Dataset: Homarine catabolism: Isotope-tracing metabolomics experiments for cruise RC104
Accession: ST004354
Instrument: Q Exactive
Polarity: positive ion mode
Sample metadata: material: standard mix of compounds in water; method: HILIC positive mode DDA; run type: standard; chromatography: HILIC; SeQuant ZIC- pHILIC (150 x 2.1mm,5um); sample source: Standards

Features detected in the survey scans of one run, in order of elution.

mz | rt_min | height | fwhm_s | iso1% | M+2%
324.2165 | 6.01 | 1.4e4 | 191 | - | -
343.1252 | 6.01 | 1.3e4 | 13 | - | -
357.0391 | 6.01 | 1.3e4 | 19 | - | -
304.2478 | 6.01 | 1.1e4 | 33 | - | -
344.2983 | 6.01 | 9.8e3 | 12 | - | -
158.1539 | 6.03 | 1.4e4 | 19 | - | -
110.0603 | 6.03 | 1.3e4 | 27 | - | -
610.1834 | 6.03 | 1.2e4 | 17 | - | -
423.0835 | 6.05 | 1.6e4 | 33 | - | -
293.0772 | 6.05 | 1.4e4 | 27 | - | -
201.2072 | 6.05 | 1.1e4 | 16 | - | -
304.2842 | 6.05 | 9.8e3 | 27 | - | -
138.0714 | 6.08 | 2.3e4 | 13 | - | -
138.2055 | 6.08 | 2.1e4 | 27 | - | -
138.0733 | 6.08 | 2.1e4 | 23 | - | -
272.0547 | 6.08 | 1.6e4 | 28 | - | -
402.0969 | 6.08 | 1.5e4 | 18 | - | -
138.0789 | 6.08 | 1.5e4 | 17 | - | -
401.1017 | 6.08 | 1.0e4 | 35 | - | -
371.3263 | 6.10 | 2.0e4 | 44 | - | -
226.1799 | 6.10 | 1.7e4 | 56 | - | -
205.9882 | 6.10 | 1.5e4 | 28 | - | -
231.0407 | 6.10 | 1.4e4 | 11 | - | -
213.0947 | 6.10 | 1.1e4 | 8 | - | -
278.2110 | 6.10 | 1.1e4 | 20 | - | -
93.0343 | 6.10 | 8.7e3 | 34 | - | -
60.0451 | 6.12 | 2.6e4 | 21 | - | -
315.0730 | 6.12 | 2.5e4 | 22 | - | -
138.0371 | 6.12 | 2.3e4 | 12 | - | -
261.1207 | 6.12 | 2.2e4 | 39 | - | -
65.0267 | 6.12 | 2.2e4 | 18 | - | -
416.9768 | 6.12 | 2.0e4 | 27 | - | -
400.2440 | 6.12 | 1.8e4 | 7 | - | -
244.1905 | 6.12 | 1.1e4 | 29 | - | -
112.0620 | 6.12 | 1.1e4 | 195 | - | -
109.0762 | 6.12 | 9.8e3 | 107 | - | -
330.2634 | 6.12 | 7.6e3 | 57 | - | -
263.1135 | 6.14 | 2.4e4 | 19 | - | -
160.0367 | 6.14 | 2.4e4 | 14 | - | -
78.0343 | 6.14 | 2.0e4 | 11 | - | -
212.0738 | 6.14 | 1.7e4 | 35 | - | -
89.0795 | 6.14 | 1.6e4 | 40 | - | -
337.0547 | 6.14 | 1.4e4 | 15 | - | -
126.0458 | 6.14 | 1.2e4 | 31 | - | -
104.1073 | 6.14 | 1.0e4 | 104 | - | -
149.0514 | 6.16 | 2.4e4 | 26 | - | -
220.1693 | 6.16 | 1.5e4 | 24 | - | -
312.9474 | 6.16 | 1.4e4 | 16 | - | -
132.0557 | 6.16 | 1.3e4 | 12 | - | -
251.9886 | 6.19 | 2.3e4 | 30 | - | -
290.2685 | 6.19 | 2.2e4 | 38 | - | -
215.0889 | 6.19 | 1.5e4 | 89 | - | -
215.0864 | 6.19 | 1.5e4 | 51 | - | -
79.0422 | 6.19 | 1.5e4 | 27 | - | -
273.1066 | 6.21 | 2.6e4 | 28 | - | -
375.1116 | 6.21 | 1.8e4 | 27 | - | -
337.1535 | 6.21 | 1.4e4 | 35 | - | -
138.0769 | 6.21 | 1.3e4 | 22 | - | -
133.0634 | 6.23 | 2.3e4 | 118 | - | -
138.0328 | 6.23 | 1.4e4 | 13 | - | -
135.1017 | 6.23 | 1.0e4 | 25 | - | -
392.1169 | 6.25 | 2.3e4 | 23 | - | -
352.0359 | 6.25 | 2.3e4 | 27 | - | -
214.1660 | 6.25 | 1.9e4 | 23 | - | -
275.1750 | 6.25 | 1.6e4 | 19 | - | -
313.1431 | 6.25 | 1.3e4 | 8 | - | -
236.0730 | 6.25 | 1.3e4 | 41 | - | -
167.0926 | 6.27 | 2.0e4 | 24 | - | -
463.3997 | 6.27 | 1.6e4 | 24 | - | -
126.0821 | 6.27 | 1.5e4 | 21 | - | -
99.0556 | 6.27 | 1.5e4 | 23 | - | -
164.1362 | 6.27 | 1.3e4 | 32 | - | -
111.0393 | 6.27 | 1.0e4 | 19 | - | -
113.0348 | 6.29 | 2.0e4 | 23 | - | -
349.0988 | 6.29 | 1.8e4 | 23 | - | -
126.0854 | 6.29 | 1.3e4 | 20 | - | -
117.1024 | 6.29 | 1.3e4 | 40 | - | -
180.1017 | 6.29 | 1.2e4 | 8 | - | -
165.1385 | 6.29 | 1.1e4 | 53 | - | -
305.0142 | 6.31 | 1.9e4 | 17 | - | -
126.0498 | 6.31 | 1.6e4 | 19 | - | -
224.1643 | 6.34 | 1.3e4 | 70 | - | -
364.1976 | 6.34 | 1.0e4 | 8 | - | -
138.0341 | 6.36 | 1.4e4 | 14 | - | -
138.1409 | 6.38 | 2.6e4 | 11 | - | -
374.0178 | 6.38 | 1.9e4 | 39 | - | -
172.0967 | 6.38 | 1.4e4 | 48 | - | -
493.3266 | 6.38 | 1.1e4 | 18 | - | -
316.2843 | 6.38 | 1.0e4 | 31 | - | -
233.0255 | 6.38 | 9.9e3 | 8 | - | -
125.0905 | 6.38 | 6.6e3 | 8 | - | -
60.0581 | 6.41 | 1.8e4 | 44 | - | -
311.0222 | 6.41 | 1.6e4 | 32 | - | -
188.0243 | 6.41 | 1.4e4 | 40 | - | -
126.1978 | 6.41 | 1.4e4 | 25 | - | -
334.3099 | 6.41 | 7.4e3 | 7 | - | -
131.0428 | 6.41 | 6.9e3 | 9 | - | -
302.0647 | 6.43 | 2.0e4 | 31 | - | -
242.1578 | 6.43 | 1.1e4 | 30 | - | -
143.1542 | 6.43 | 9.1e3 | 16 | - | -
306.1809 | 6.45 | 1.5e4 | 24 | - | -
124.0956 | 6.45 | 9.8e3 | 18 | - | -
315.3002 | 6.47 | 2.1e4 | 43 | - | -
83.0211 | 6.47 | 1.1e4 | 16 | - | -
141.1383 | 6.47 | 1.0e4 | 8 | - | -
199.1693 | 6.47 | 9.8e3 | 9 | - | -
258.2789 | 6.47 | 9.0e3 | 15 | - | -
83.1008 | 6.47 | 8.8e3 | 12 | - | -
77.0391 | 6.49 | 1.9e4 | 8 | - | -
385.3614 | 6.49 | 7.6e3 | 11 | - | -
158.9860 | 6.51 | 1.3e4 | 13 | - | -
244.1905 | 6.51 | 1.2e4 | 9 | - | -
344.2985 | 6.51 | 9.9e3 | 30 | - | -
202.2164 | 6.51 | 9.8e3 | 34 | - | -
105.0884 | 6.51 | 9.4e3 | 25 | - | -
105.1274 | 6.54 | 1.5e4 | 11 | - | -
151.0964 | 6.54 | 1.1e4 | 30 | - | -
153.0505 | 6.56 | 8.0e3 | 12 | - | -
108.0684 | 6.56 | 7.9e3 | 20 | - | -
163.1229 | 6.59 | 2.0e4 | 26 | - | -
104.0624 | 6.59 | 1.5e4 | 30 | - | -
333.1838 | 6.59 | 1.2e4 | 29 | - | -
122.1211 | 6.59 | 9.7e3 | 15 | - | -
94.5459 | 6.61 | 1.6e4 | 19 | - | -
216.0942 | 6.61 | 1.3e4 | 21 | - | -
172.1524 | 6.61 | 8.5e3 | 19 | - | -
257.1493 | 6.61 | 8.0e3 | 14 | - | -
154.0861 | 6.61 | 7.5e3 | 21 | - | -
319.0543 | 6.63 | 2.1e4 | 45 | - | -
102.0467 | 6.63 | 2.0e4 | 10 | - | -
105.0899 | 6.63 | 1.9e4 | 8 | - | -
105.3488 | 6.63 | 1.8e4 | 20 | - | -
262.1435 | 6.63 | 1.1e4 | 7 | - | -
228.2321 | 6.63 | 1.1e4 | 15 | - | -
229.1990 | 6.63 | 1.0e4 | 18 | - | -
367.3316 | 6.63 | 1.0e4 | 78 | - | -
131.0427 | 6.63 | 8.7e3 | 7 | - | -
79.0548 | 6.63 | 7.7e3 | 23 | - | -
475.2968 | 6.63 | 6.5e3 | 15 | - | -
77.0391 | 6.65 | 2.6e4 | 21 | - | -
415.2949 | 6.65 | 2.0e4 | 20 | - | -
360.2277 | 6.65 | 1.9e4 | 26 | - | -
304.2478 | 6.65 | 9.3e3 | 21 | - | -
248.1586 | 6.65 | 9.2e3 | 12 | - | -
114.0664 | 6.65 | 8.9e3 | 21 | - | -
105.1706 | 6.65 | 8.6e3 | 11 | - | -
193.0946 | 6.65 | 8.0e3 | 5 | - | -
240.1704 | 6.65 | 7.9e3 | 15 | - | -
226.2106 | 6.65 | 6.2e3 | 7 | - | -
86.0843 | 6.68 | 2.5e4 | 22 | - | -
216.0961 | 6.68 | 1.2e4 | 24 | - | -
335.1783 | 6.68 | 1.1e4 | 24 | - | -
104.9700 | 6.68 | 9.9e3 | 29 | - | -
420.3313 | 6.68 | 8.7e3 | 9 | - | -
110.0351 | 6.70 | 2.5e4 | 10 | - | -
144.1382 | 6.70 | 1.5e4 | 47 | - | -
284.0863 | 6.70 | 1.2e4 | 23 | - | -
122.0715 | 6.70 | 1.1e4 | 24 | - | -
262.1044 | 6.72 | 2.0e4 | 21 | - | -
148.0391 | 6.72 | 1.4e4 | 55 | - | -
109.1014 | 6.72 | 1.1e4 | 40 | - | -
89.0601 | 6.72 | 1.1e4 | 9 | - | -
213.0944 | 6.72 | 9.1e3 | 22 | - | -
148.0343 | 6.72 | 8.4e3 | 13 | - | -
210.0582 | 6.72 | 7.8e3 | 19 | - | -
521.3579 | 6.74 | 1.2e4 | 26 | - | -
122.1215 | 6.74 | 1.2e4 | 18 | - | -
234.9175 | 6.74 | 1.2e4 | 21 | - | -
708.5108 | 6.74 | 1.1e4 | 40 | - | -
186.1852 | 6.74 | 9.5e3 | 45 | - | -
232.9367 | 6.74 | 9.1e3 | 9 | - | -
120.0810 | 6.74 | 7.0e3 | 13 | - | -
122.1672 | 6.76 | 2.1e4 | 23 | - | -
105.0506 | 6.76 | 1.7e4 | 7 | - | -
212.0327 | 6.76 | 1.3e4 | 12 | - | -
135.1016 | 6.76 | 9.7e3 | 48 | - | -
170.1174 | 6.76 | 9.7e3 | 29 | - | -
459.4305 | 6.76 | 8.7e3 | 20 | - | -
132.0556 | 6.76 | 7.7e3 | 14 | - | -
229.1909 | 6.76 | 6.6e3 | 14 | - | -
105.0563 | 6.76 | 6.2e3 | 11 | - | -
105.1273 | 6.79 | 1.6e4 | 10 | - | -
192.9443 | 6.79 | 1.5e4 | 46 | - | -
145.0840 | 6.79 | 1.4e4 | 25 | - | -
121.7487 | 6.79 | 1.4e4 | 28 | - | -
170.1287 | 6.79 | 9.0e3 | 50 | - | -
341.0362 | 6.79 | 8.6e3 | 11 | - | -
110.0603 | 6.79 | 6.8e3 | 6 | - | -
199.1692 | 6.79 | 6.1e3 | 9 | - | -
296.0511 | 6.79 | 5.8e3 | 10 | - | -
104.7925 | 6.81 | 2.2e4 | 14 | - | -
137.4609 | 6.81 | 2.1e4 | 8 | - | -
105.3489 | 6.81 | 2.0e4 | 13 | - | -
89.0714 | 6.81 | 1.3e4 | 100 | - | -
256.0588 | 6.81 | 1.2e4 | 53 | - | -
124.0958 | 6.81 | 1.0e4 | 9 | - | -
123.0072 | 6.81 | 7.0e3 | 7 | - | -
318.1116 | 6.83 | 1.1e4 | 11 | - | -
189.1233 | 6.83 | 9.9e3 | 9 | - | -
123.9409 | 6.85 | 1.6e4 | 54 | - | -
